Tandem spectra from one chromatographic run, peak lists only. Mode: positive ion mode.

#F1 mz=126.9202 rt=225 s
strong (>30%): 62.9286 64.9264 77.0380 89.0594
medium (5-30%): 65.0383 67.0540 69.0327 69.0696 70.0645 71.0488 73.0275 78.0414 79.0536 80.0518 81.0689 84.0801 87.0439 88.0747 90.9751 91.0533 93.0692 95.0487 95.0855 97.0669 98.9835 102.0893 105.0692 107.0484 107.0831 109.0698 115.0527 117.0672 119.0845 120.0807 121.1013 123.0791

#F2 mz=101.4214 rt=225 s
strong (>30%): 62.9284 64.9264 77.0381 89.0591
medium (5-30%): 65.0384 67.0536 68.0488 69.0330 69.0690 70.0648 71.0486 73.0280 73.0631 79.0540 80.0528 81.0696 82.0658 83.0474 83.0842 87.0433 88.0751 90.9755 91.0534 93.0689 94.0651 95.0837 97.0640 98.9842
weak (<5%): 71.0841 80.9466

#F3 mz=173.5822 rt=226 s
strong (>30%): 62.9286 64.9267 77.0378 89.0593
medium (5-30%): 65.0385 67.0536 69.0341 69.0690 70.0651 71.0485 73.0269 73.0640 79.0531 80.0533 80.9729 81.0693 82.0680 83.0483 84.0804 87.0433 90.9753 91.0536 93.0699 94.0654 95.0843 98.9827 99.0427 102.0912 105.0687 107.0483 107.0829 115.0529 119.0847 123.0799 129.0704 133.0877

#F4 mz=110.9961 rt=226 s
strong (>30%): 62.9283 64.9264
medium (5-30%): 65.0380 67.0536 69.0695 70.0645 71.0487 71.0857 73.0273 73.0643 77.0376 79.0539 80.0547 81.0690 83.0486 83.0848 87.0440 89.0587 91.0535 93.0685 95.0844 97.0643 98.9842 105.0692 107.0845 109.0995
weak (<5%): 72.9367 82.0644 84.0792 85.0273 90.9758 95.0470 96.9212 102.0904 106.0660 109.0621

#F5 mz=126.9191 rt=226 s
strong (>30%): 62.9285 64.9264 77.0379 89.0587
medium (5-30%): 65.0374 67.0535 69.0693 70.0647 71.0485 73.0280 73.0649 79.0533 80.0511 81.0695 83.0483 83.0849 84.9592 87.0433 88.0748 90.9756 91.0537 93.0688 94.0644 95.0500 95.0842 98.9839 99.0440 102.0680 102.0902 105.0692 107.0847 109.1004 113.0589 115.0528 119.0857 123.0780

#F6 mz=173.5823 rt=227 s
strong (>30%): 62.9286 64.9265 89.0596
medium (5-30%): 65.0378 67.0534 69.0331 69.0692 70.0643 71.0490 73.0279 73.0640 77.0379 79.0541 80.0505 80.9725 81.0688 83.0489 84.0807 87.0433 88.0754 90.9765 91.0537 93.0693 95.0842 97.0628 98.9824 99.0443 105.0693 109.0677 109.0992 119.0841 123.0794 123.1157 131.0726 133.0637 133.0838

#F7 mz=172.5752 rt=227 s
strong (>30%): 62.9285 64.9266 77.0379
medium (5-30%): 65.0384 67.0536 68.0505 69.0693 70.0641 71.0489 73.0270 73.0644 79.0532 80.0507 80.9453 81.0689 83.0488 84.0801 87.0429 88.0754 89.0592 90.9754 91.0533 93.0689 95.0848 97.0642 98.9827 102.0915 105.0690 106.0656 107.0487 107.0851 119.0837 123.0806 123.1158 133.0646 133.0864

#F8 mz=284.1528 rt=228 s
strong (>30%): 62.9285 64.9268 77.0381 89.0592
medium (5-30%): 65.0373 67.0539 69.0696 70.0655 71.0485 73.0278 73.0645 79.0540 81.0690 83.0493 84.0799 87.0430 90.9768 91.0531 93.0684 95.0847 98.9840 99.0421 101.0593 102.0895 105.0690 106.0660 107.0485 109.0629 109.0996 115.0532 117.0669 119.0846 120.8835 133.0631 133.0841 133.0963

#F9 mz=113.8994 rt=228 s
strong (>30%): 62.9284 64.9266 77.0377 89.0592
medium (5-30%): 65.0382 67.0531 69.0328 69.0695 70.0654 71.0480 71.0858 73.0273 73.0636 79.0536 80.0523 81.0697 83.0489 84.0805 84.9592 85.0277 87.0437 88.0746 90.9755 91.0533 93.0687 95.0847 96.9216 97.0644 98.9831 99.0437 101.0571 102.0906 105.0689 107.0847 109.0643 109.0731

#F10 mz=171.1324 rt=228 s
strong (>30%): 62.9285 64.9268 77.0378 89.0590
medium (5-30%): 65.0382 67.0533 69.0332 69.0698 70.0647 71.0488 73.0274 73.0652 79.0534 80.0524 81.0693 83.0847 87.0433 88.0752 90.9758 91.0534 93.0684 95.0840 98.9834 102.0676 105.0686 107.0855 109.0722 115.0517 119.0837 120.8816 121.0994 123.0789 123.1150 124.0801 133.0630 133.0854

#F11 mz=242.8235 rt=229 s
strong (>30%): 62.9286 64.9268 77.0381 89.0589
medium (5-30%): 65.0384 67.0537 69.0694 70.0649 71.0485 73.0278 73.0642 79.0539 80.0516 81.0692 83.0851 84.0803 87.0437 88.0760 90.9758 91.0535 93.0691 94.0649 95.0846 98.9837 105.0692 107.0486 107.0846 109.0643 112.8924 115.0518 117.0677 119.0837 123.0798 123.1147 133.0646 133.0974

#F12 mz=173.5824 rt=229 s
strong (>30%): 62.9288 64.9268 89.0591
medium (5-30%): 65.0389 67.0533 69.0701 70.0644 71.0483 73.0273 73.0645 77.0378 79.0540 80.0507 81.0696 82.0639 84.0804 87.0439 88.0759 90.9761 91.0536 93.0683 95.0482 95.0846 102.0667 102.0902 105.0695 106.0672 107.0694 107.0828 109.1001 123.0794 133.0853 133.0988
weak (<5%): 97.0664 119.0852 133.0635

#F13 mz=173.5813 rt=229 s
strong (>30%): 62.9284 64.9264 77.0383 89.0590
medium (5-30%): 65.0379 67.0539 69.0691 70.0650 71.0489 73.0283 79.0543 80.0537 80.9469 81.0691 84.0794 85.0274 85.0636 87.0429 88.0744 90.9762 91.0526 93.0683 95.0846 102.0685 102.0905 105.0689 106.0645 107.0841 109.0671 109.0999 115.0521 120.0813 123.0791 133.0853 139.9150 159.0643

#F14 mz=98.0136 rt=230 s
strong (>30%): 62.9285 64.9267 77.0382
medium (5-30%): 65.0376 67.0538 69.0693 70.0652 71.0485 71.0851 73.0280 73.0634 79.0536 80.0513 81.0571 81.0688 83.0839 84.9596 87.0440 88.0743 89.0593 90.9749 91.0537 93.0692 95.0855
weak (<5%): 85.0633 93.0567

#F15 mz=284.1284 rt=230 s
strong (>30%): 62.9230 64.9213 67.0479 89.0517
medium (5-30%): 65.0326 69.0634 70.0592 71.0425 73.0212 73.0580 77.0314 79.0467 80.0433 81.0620 83.0418 84.0733 84.9514 87.0362 88.0669 90.9669 91.0458 93.0614 94.0571 95.0769 97.0560 97.0669 98.9742 105.0591 106.0555 109.0915 115.0426 119.0735 123.0691 123.1050 124.0704 133.0755

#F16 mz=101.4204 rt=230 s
strong (>30%): 62.9284 64.9265 77.0377
medium (5-30%): 65.0378 67.0536 68.0526 69.0694 70.0646 71.0484 71.0849 73.0282 79.0534 80.0535 81.0695 83.0490 83.0844 87.0431 88.0757 89.0589 90.9761 91.0532 93.0692 95.0845 97.0640 98.9826
weak (<5%): 67.0409 69.0337 84.0788 84.9588

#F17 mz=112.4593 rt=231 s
strong (>30%): 62.9284 64.9266 67.0538 77.0382 89.0594
medium (5-30%): 65.0382 69.0325 69.0696 70.0650 71.0492 71.0861 72.9368 73.0278 73.0646 79.0539 80.0528 81.0692 83.0841 84.0800 87.0434 88.0751 90.9753 91.0537 93.0690 94.0638 95.0478 95.0851 97.0665 98.9837 101.0594 105.0691 106.0646 107.0479 107.0840 109.0649 109.0994

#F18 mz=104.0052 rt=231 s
strong (>30%): 62.9226 64.9206 89.0513
medium (5-30%): 65.0310 67.0473 68.0416 69.0625 70.0581 71.0413 73.0208 73.0574 77.0302 78.0344 79.0459 80.0435 81.0617 83.0412 83.0768 84.0730 84.9501 87.0352 88.0662 90.9675 91.0450 93.0484 93.0609 94.0552 95.0498 95.0757 97.0549 99.0328 101.0498 102.0807
weak (<5%): 67.9286 95.0401 98.9750

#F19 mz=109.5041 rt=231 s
strong (>30%): 62.9286 64.9266 67.0535 77.0381 89.0590
medium (5-30%): 60.0460 65.0380 69.0692 70.0648 71.0485 73.0281 73.0636 79.0534 80.0524 81.0690 83.0481 84.0817 85.0284 85.0649 87.0436 88.0746 90.9747 91.0538 92.0519 93.0681 94.0657 95.0508 95.0843 97.0645 101.0582 102.0912 103.0531 105.0687 106.0659 107.0480 107.0846

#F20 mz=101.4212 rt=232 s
strong (>30%): 62.9285 64.9265 77.0374 89.0591
medium (5-30%): 65.0382 67.0538 68.0489 69.0328 69.0695 70.0652 71.0492 71.0851 73.0284 73.0637 79.0536 80.0536 81.0697 83.0487 83.0850 84.0808 87.0434 88.0752 90.9756 91.0537 93.0692 94.0646 95.0845 98.9832 99.0431
weak (<5%): 82.0640 84.9599 95.0558

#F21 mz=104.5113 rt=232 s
strong (>30%): 62.9288 64.9265 70.0649 89.0590
medium (5-30%): 65.0380 67.0536 68.0495 69.0693 71.0485 71.0848 73.0284 73.0639 77.0375 79.0538 80.0517 81.0688 83.0475 83.0852 84.0795 87.0430 88.0753 90.9766 91.0535 93.0688 94.0639 95.0847 97.0646 98.9829
weak (<5%): 63.0220 67.9342 80.9464 92.0582 93.0550 95.0605 96.0805 102.0676

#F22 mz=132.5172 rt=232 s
strong (>30%): 62.9286 64.9265 67.0538 70.0651 77.0380 89.0591
medium (5-30%): 65.0376 69.0334 69.0696 71.0491 71.0855 73.0272 73.0641 79.0535 80.0508 81.0689 84.0807 87.0435 88.0754 90.9756 91.0542 93.0689 94.0665 95.0837 97.0644 98.9832 99.0441 101.0592 102.0659 105.0689 107.0826 109.0745 111.0803 113.0585 119.0836 123.0791

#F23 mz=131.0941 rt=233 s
strong (>30%): 62.9285 64.9269 70.0649 89.0592
medium (5-30%): 65.0382 67.0537 68.0505 69.0691 71.0487 71.0669 71.0847 73.0274 77.0375 79.0537 80.0523 81.0697 84.0807 87.0432 88.0749 90.9762 91.0541 93.0564 93.0687 95.0847 97.0651 101.0595 102.0670 105.0700 106.0661 107.0836 109.0655 115.0523 117.0685 119.0843 123.0795 123.1156

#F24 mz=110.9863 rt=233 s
strong (>30%): 62.9226 64.9208 67.0474 70.0583 89.0506
medium (5-30%): 65.0318 69.0263 69.0631 71.0417 71.0775 71.9204 73.0208 73.0564 77.0307 79.0463 80.0452 80.9398 81.0620 83.0773 84.9513 85.0195 87.0347 88.0667 90.9671 91.0454 93.0607 94.0554 95.0760 97.0558 99.0341 102.0551 105.0598 106.0547 107.0739 109.0657 109.0899

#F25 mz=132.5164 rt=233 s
strong (>30%): 62.9285 64.9267 70.0647 77.0376 89.0587
medium (5-30%): 65.0385 67.0541 69.0695 71.0485 71.0843 72.9367 73.0283 73.0642 79.0538 80.0512 81.0687 83.0484 83.0853 87.0429 88.0754 90.9759 91.0536 93.0686 95.0488 95.0848 97.0649 98.9829 101.0595 105.0687 107.0840 109.1006 113.0581 115.0521 119.0851 120.0803 123.0795

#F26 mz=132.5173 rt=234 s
strong (>30%): 62.9284 64.9266 70.0647 89.0592
medium (5-30%): 65.0380 67.0537 69.0328 69.0701 71.0485 71.0855 73.0277 77.0380 79.0539 80.0543 81.0697 87.0437 88.0745 90.9753 91.0536 93.0691 94.0650 95.0845 99.0434 101.0590 102.0902 105.0696 107.0844 123.0810
weak (<5%): 82.0658 83.0496 83.0841 84.0802 84.9589 86.0592 102.0676 119.0857

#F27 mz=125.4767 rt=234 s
strong (>30%): 62.9286 64.9266 70.0646 77.0383 89.0590
medium (5-30%): 65.0382 67.0544 68.0495 69.0326 69.0697 71.0483 71.0851 72.9357 73.0278 79.0538 80.0498 81.0699 83.0497 83.0852 84.0801 84.9586 87.0435 88.0753 90.9760 91.0533 93.0690 95.0849 99.0422 101.0586 105.0690 107.0835 109.1004 115.0533 119.0851 121.1004 123.0806

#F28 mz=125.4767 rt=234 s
strong (>30%): 62.9285 64.9269 70.0650 77.0377 88.0751 89.0591
medium (5-30%): 65.0378 67.0538 67.9335 68.0505 69.0693 71.0492 71.0861 72.9367 73.0285 79.0540 80.0521 81.0695 83.0487 84.0794 84.9580 87.0437 90.9762 91.0533 93.0690 94.0649 95.0841 97.0629 97.0995 102.0668 102.0909 105.0696 107.0846 109.0652 119.0843 123.0795

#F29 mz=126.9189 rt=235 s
strong (>30%): 62.9284 64.9266 67.0535 70.0645 77.0382 88.0751 89.0583
medium (5-30%): 65.0379 68.0491 69.0329 69.0695 71.0494 71.0679 71.0852 73.0279 73.0635 79.0538 80.0522 81.0693 83.0842 84.9593 87.0437 90.9753 91.0538 93.0694 94.0653 95.0846 97.0640 102.0657 102.0903 105.0682 107.0838 109.0995 115.0531 119.0835 123.0802

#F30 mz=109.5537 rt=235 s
strong (>30%): 62.9283 64.9267 70.0646 77.0382 88.0750 89.0594
medium (5-30%): 60.0438 65.0380 67.0541 69.0695 71.0478 71.0854 72.9369 73.0285 73.0634 79.0535 80.0521 81.0697 82.0648 84.9580 87.0434 90.9762 91.0539 93.0692 94.0657 95.0841 97.0647 102.0672 105.0685 106.0659
weak (<5%): 68.0488 81.0319 85.0283 85.0641 92.0507 102.0904

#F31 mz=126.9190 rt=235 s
strong (>30%): 62.9284 64.9267 70.0647 77.0381 89.0591
medium (5-30%): 65.0377 67.0537 69.0694 71.0487 71.0849 73.0274 73.0642 79.0532 80.0524 81.0699 82.0653 83.0843 84.0799 84.9587 87.0433 88.0750 90.9760 91.0536 93.0685 95.0850 97.0667 103.0525 105.0696 107.0846 109.1003 115.0529 117.0691 119.0839 123.0804 123.1158 124.0802

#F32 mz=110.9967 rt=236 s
strong (>30%): 62.9285 64.9271 70.0651 77.0375 89.0591
medium (5-30%): 65.0385 67.0532 69.0338 69.0694 71.0493 71.0844 72.9349 73.0275 73.0636 79.0537 80.0517 81.0689 83.0844 84.0803 87.0432 88.0749 90.9757 91.0531 92.0494 93.0558 93.0683 94.0636 95.0848 97.0642 102.0693 102.0915 105.0689 106.0647 107.0857 109.0740 109.0994

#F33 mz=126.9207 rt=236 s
strong (>30%): 62.9283 64.9267 70.0646 77.0376 89.0592
medium (5-30%): 65.0382 67.0535 68.0497 69.0330 69.0696 71.0480 71.0840 73.0278 79.0541 80.0514 81.0692 83.0488 84.0803 85.0654 87.0432 88.0750 90.9759 91.0532 93.0693 95.0845 97.0640 99.0433 102.0894 105.0684 106.0655 107.0495 107.0860 119.0843 120.8817 123.0791 123.1157

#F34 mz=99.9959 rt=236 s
strong (>30%): 62.9285 64.9264 70.0646 77.0378 89.0594
medium (5-30%): 65.0383 67.0537 69.0338 69.0697 71.0494 71.0846 72.9365 73.0281 73.0644 79.0536 80.0502 81.0695 83.0494 84.0803 87.0433 88.0754 90.9756 91.0538 93.0688 94.0634 95.0845 97.0636
weak (<5%): 60.0802 78.0398 83.0849 84.9597 85.0270

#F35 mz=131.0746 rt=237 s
strong (>30%): 62.9287 64.9267 70.0649 77.0378 89.0596
medium (5-30%): 60.0442 65.0384 67.0536 67.9343 68.0486 69.0693 71.0487 71.0854 73.0277 73.0649 78.0420 79.0535 81.0691 83.0494 84.0809 87.0438 88.0744 90.9751 91.0540 93.0682 95.0845 97.0649 99.0424 102.0661 105.0689 106.0649 107.0842 108.0788 109.0634 109.1013 123.0807

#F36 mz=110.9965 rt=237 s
strong (>30%): 62.9286 64.9266 70.0647 77.0380 89.0589
medium (5-30%): 65.0387 67.0540 68.0513 69.0334 69.0692 71.0489 71.0848 73.0278 73.0641 79.0539 80.0536 81.0701 83.0474 83.0855 87.0437 88.0752 90.9760 91.0540 93.0690 94.0649 95.0488 95.0851 97.0639 101.0597 102.0664 103.0533 105.0685 106.0643 107.0850 109.0999
weak (<5%): 102.0898

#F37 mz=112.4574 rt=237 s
strong (>30%): 62.9282 64.9266 67.0536 70.0647 77.0375 89.0594
medium (5-30%): 65.0378 69.0331 69.0695 71.0476 71.0847 73.0282 73.0635 79.0537 80.0505 81.0692 83.0486 83.0842 84.0808 85.0650 87.0439 88.0752 90.9752 91.0532 93.0691 94.0659 95.0589 95.0847 97.0661 99.0432 101.0583 102.0680 102.0897 105.0686 107.0481 107.0841

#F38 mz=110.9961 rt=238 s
strong (>30%): 62.9285 64.9267 67.0537 70.0647 77.0382 89.0592
medium (5-30%): 65.0382 68.0493 69.0326 69.0693 71.0484 71.0850 73.0283 73.0639 79.0540 80.0534 81.0687 83.0482 83.0859 84.0793 87.0440 88.0746 90.9759 91.0544 93.0571 93.0686 95.0843 99.0446 101.0596 102.0663 102.0906 105.0680 107.0483 107.0858 108.0810 109.0639

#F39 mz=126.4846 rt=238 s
strong (>30%): 62.9286 64.9267 70.0646 77.0382 89.0593 91.0538
medium (5-30%): 65.0381 67.0534 68.0483 69.0330 69.0696 71.0483 71.0846 73.0279 73.0643 79.0535 80.0538 81.0693 83.0488 83.0839 87.0431 88.0753 90.9766 93.0569 93.0689 95.0847 97.0643 99.0442 101.0591 105.0689 107.0844 109.1006 115.0523 119.0845 123.0804 123.1167

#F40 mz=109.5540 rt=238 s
strong (>30%): 62.9285 64.9269 67.0536 70.0649 77.0377 89.0591
medium (5-30%): 60.0432 65.0384 69.0330 69.0693 71.0488 71.0850 73.0276 73.0643 79.0535 80.0533 81.0692 82.0644 83.0504 83.0848 87.0438 88.0749 90.9758 91.0536 93.0561 93.0692 94.0653 95.0499 95.0846 97.0646 101.0590 102.0909 105.0691 106.0661 107.0486 107.0844

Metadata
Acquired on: 6540 Q-TOF LC/MS
Preparation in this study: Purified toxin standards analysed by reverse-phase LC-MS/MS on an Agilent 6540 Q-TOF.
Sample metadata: material: azaspiracid AZA-8; run type: standard
Project: MetaboLights MTBLS599 - GNPS Marine toxins spectral database for dereplication purpose
Keywords: GNPS Metabolomics MetaboLights
